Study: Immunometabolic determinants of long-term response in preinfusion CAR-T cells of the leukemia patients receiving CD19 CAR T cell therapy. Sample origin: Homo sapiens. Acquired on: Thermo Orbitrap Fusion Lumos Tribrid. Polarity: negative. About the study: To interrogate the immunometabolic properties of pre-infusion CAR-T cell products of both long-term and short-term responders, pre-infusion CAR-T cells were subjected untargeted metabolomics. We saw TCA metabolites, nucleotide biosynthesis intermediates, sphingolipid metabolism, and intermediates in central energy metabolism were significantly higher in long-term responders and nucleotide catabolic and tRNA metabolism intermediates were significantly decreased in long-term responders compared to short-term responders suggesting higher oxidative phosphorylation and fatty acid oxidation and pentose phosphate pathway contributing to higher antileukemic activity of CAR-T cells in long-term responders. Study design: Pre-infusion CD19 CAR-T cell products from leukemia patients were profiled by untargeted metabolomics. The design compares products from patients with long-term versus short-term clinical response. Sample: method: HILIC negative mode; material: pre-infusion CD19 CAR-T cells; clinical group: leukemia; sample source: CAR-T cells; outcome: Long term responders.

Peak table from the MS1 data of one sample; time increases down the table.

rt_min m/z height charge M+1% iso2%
9.78 210.9312 3.7e4 - - -
9.79 283.0285 2.0e5 - - -
9.79 128.0353 1.9e5 1 9 -
9.79 95.0251 1.4e5 - - -
9.79 343.0372 9.5e4 1 29 -
9.79 208.9344 9.1e4 - - -
9.79 220.9707 6.1e4 - - -
9.79 240.9788 5.2e4 - - -
9.79 202.4758 5.0e4 - - -
9.79 173.9576 4.5e4 - - -
9.79 202.1088 4.5e4 - - -
9.79 255.9487 3.6e4 - - -
9.79 261.9645 3.5e4 - - -
9.79 365.0315 3.4e4 - - -
9.79 159.0150 3.3e4 - - -
9.79 89.8136 2.9e4 - - -
9.79 358.9276 2.9e4 - - -
9.80 178.9602 2.6e5 1 11 -
9.80 101.0244 1.3e5 - - -
9.80 320.9718 8.8e4 1 31 30
9.80 203.0290 6.7e4 - - -
9.80 202.1026 4.9e4 - - -
9.80 359.0147 4.7e4 - - -
9.80 239.9823 4.3e4 - - -
9.80 314.9153 3.0e4 - - -
9.81 112.9993 2.9e5 - - -
9.81 202.0896 2.6e5 - - -
9.81 129.0557 1.5e5 1 8 -
9.81 201.6855 7.7e4 - - -
9.81 187.0100 6.4e4 - - -
9.81 184.0102 5.8e4 - - -
9.81 278.9859 3.7e4 - - -
9.81 380.0051 3.6e4 - - -
9.81 285.0260 2.9e4 - - -
9.82 88.0040 2.2e5 - - -
9.82 91.0302 1.5e5 - - -
9.85 234.9758 2.6e5 - - -
9.85 202.0899 2.6e5 - - -
9.85 260.9631 2.4e5 - - -
9.85 276.9370 1.4e5 - - -
9.85 91.0301 1.3e5 - - -
9.85 379.0040 1.2e5 - - -
9.85 258.9263 8.9e4 - - -
9.85 236.9922 7.4e4 - - -
9.85 280.9083 5.1e4 - - -
9.85 342.9663 5.0e4 - - -
9.85 381.0019 4.4e4 - - -
9.85 410.9540 4.2e4 - - -
9.85 256.9457 4.1e4 - - -
9.85 201.0347 3.8e4 - - -
9.85 284.0303 3.6e4 - - -
9.85 180.9577 3.5e4 - - -
9.85 336.9503 3.5e4 - - -
9.85 78.9611 3.5e4 - - -
9.85 350.9328 3.5e4 - - -
9.85 262.9606 3.4e4 - - -
9.85 402.9750 3.1e4 - - -
9.85 201.0369 3.0e4 - - -
9.86 85.0043 2.4e5 - - -
9.86 115.0401 1.9e5 - - -
9.87 121.0295 1.7e5 - - -
9.88 254.9484 1.9e5 - - -
9.90 175.0248 2.3e5 - - -
9.90 94.9806 1.5e5 - - -
9.90 91.0302 1.4e5 - - -
9.90 118.0227 8.8e4 - - -
9.90 199.0104 7.4e4 - - -
9.90 157.0143 5.8e4 - - -
9.90 156.9987 5.7e4 - - -
9.90 215.0046 5.7e4 - - -
9.90 257.0280 5.2e4 - - -
9.90 189.0404 3.7e4 - - -
9.90 201.0307 2.9e4 - - -
9.90 75.0102 2.7e4 - - -
9.90 217.0199 2.6e4 - - -
9.91 115.0401 1.8e5 - - -
9.91 121.0295 1.6e5 - - -
9.91 111.0200 3.0e5 - - -
9.93 202.4756 4.0e4 - - -
9.94 128.0353 1.7e5 - - -
9.95 124.1219 2.1e5 - - -
9.95 94.9806 1.4e5 - - -
9.96 202.0612 1.1e5 - - -
9.97 85.0043 2.4e5 - - -
9.97 128.0354 1.6e5 - - -
9.98 112.9992 2.5e5 - - -
9.98 202.0896 2.1e5 - - -
9.98 91.0302 1.6e5 - - -
9.98 202.4731 5.7e4 - - -
9.99 121.0295 1.6e5 - - -
10.01 88.0040 2.1e5 - - -
10.01 115.0401 1.8e5 - - -
10.07 78.9605 3.0e4 - - -
10.08 96.9723 4.0e4 - - -
10.10 88.0040 2.1e5 - - -
10.11 91.0302 1.6e5 - - -
10.12 124.1219 1.7e5 - - -
10.12 175.0248 1.3e5 1 9 -
10.12 103.0037 7.6e4 - - -
10.13 111.0201 3.2e5 - - -
10.13 106.0411 2.1e5 - - -
10.14 85.0044 2.4e5 - - -
10.14 202.0562 4.9e4 - - -
10.15 88.0040 2.2e5 - - -
10.15 115.0401 1.9e5 - - -
10.17 121.0296 1.6e5 - - -
10.18 179.0382 6.0e4 - - -
10.19 208.9209 5.0e4 - - -
10.20 268.9421 2.5e5 - - -
10.20 224.9891 3.9e4 - - -
10.21 88.0040 2.2e5 - - -
10.21 78.9613 2.6e4 - - -
10.21 115.0401 1.8e5 - - -
10.21 91.0302 1.8e5 - - -
10.22 83.0251 1.5e5 - - -
10.24 88.0040 2.2e5 - - -
10.24 202.0518 3.7e4 - - -
10.27 91.0302 1.7e5 - - -
10.27 83.0251 1.7e5 - - -
10.27 136.0516 2.9e4 - - -
10.29 124.1220 1.8e5 - - -
10.31 210.9099 2.3e5 - - -
10.31 88.0040 2.3e5 - - -
10.31 91.0302 1.7e5 - - -
10.31 202.0896 1.7e5 - - -
10.31 202.0611 9.7e4 - - -
10.31 202.1024 4.3e4 - - -
10.31 85.0043 2.5e5 - - -
10.31 128.0354 1.7e5 - - -
10.36 133.0143 2.5e5 - - -
10.36 202.0900 1.9e5 - - -
10.36 175.0248 1.7e5 - - -
10.36 100.0040 1.3e5 - - -
10.36 230.9800 8.7e4 - - -
10.36 201.6825 4.4e4 - - -
10.36 157.0143 4.2e4 - - -
10.37 115.0401 1.9e5 - - -
10.37 83.0250 1.8e5 - - -
10.37 128.0354 1.8e5 - - -
10.38 91.0302 1.8e5 - - -
10.38 92.0254 1.0e5 - - -
10.38 202.0560 5.7e4 1 17 -
10.40 121.0296 1.9e5 - - -
10.44 92.0254 1.2e5 - - -
10.46 124.1220 1.8e5 - - -
10.47 115.0401 1.9e5 - - -
10.47 136.0516 3.9e4 - - -
10.48 107.0364 2.8e4 - - -
10.49 119.0251 4.5e4 - - -
10.49 202.4741 4.0e4 - - -
10.49 202.0507 2.8e4 - - -
10.50 88.0040 2.4e5 - - -
10.51 202.0901 1.8e5 - - -
10.51 128.0354 1.8e5 - - -
10.51 147.0120 5.0e4 1 20 -
10.53 92.0254 1.2e5 - - -
10.53 240.9696 4.1e4 - - -
10.56 133.0143 2.5e5 - - -
10.56 115.0401 1.9e5 - - -
10.56 175.0248 1.5e5 - - -
10.56 116.0353 1.5e5 - - -
10.56 103.0037 1.2e5 - - -
10.58 202.0899 1.5e5 - - -
10.58 169.0619 3.6e4 - - -
10.58 150.0674 2.8e4 - - -
10.60 121.0408 3.5e4 - - -
10.62 247.9563 4.4e4 - - -
10.62 130.0411 2.6e4 - - -
10.63 175.0249 8.5e4 - - -
10.63 103.0038 8.3e4 - - -
10.64 202.0899 1.1e5 - - -
10.65 124.1220 1.7e5 - - -
10.65 118.0411 3.4e4 - - -
10.66 128.0354 1.9e5 - - -
10.67 123.0564 4.7e4 - - -
10.68 132.0568 2.9e4 - - -
10.69 202.0580 5.0e4 - - -
10.69 136.0517 4.7e4 - - -
10.71 100.0041 1.3e5 - - -
10.72 91.0302 2.0e5 1 6 -
10.72 110.0360 4.6e4 - - -
10.73 139.0513 5.0e4 - - -
10.73 148.0517 4.4e4 - - -
10.77 202.0899 1.5e5 - - -
10.77 92.0255 1.4e5 - - -
10.77 125.0357 7.7e4 - - -
10.77 126.0197 4.9e4 - - -
10.77 127.0514 4.4e4 - - -
10.77 220.8870 2.7e4 - - -
10.77 109.0408 2.7e5 - - -
10.77 95.0251 2.6e5 - - -
10.77 87.0088 1.9e5 - - -
10.77 122.0361 6.9e4 - - -
10.77 74.0247 6.0e4 - - -
10.77 82.0299 6.0e4 - - -
10.77 134.0361 5.8e4 - - -
10.77 107.0252 5.3e4 - - -
10.77 151.0514 4.9e4 - - -
10.77 120.0568 4.4e4 - - -
10.77 124.0517 4.4e4 - - -
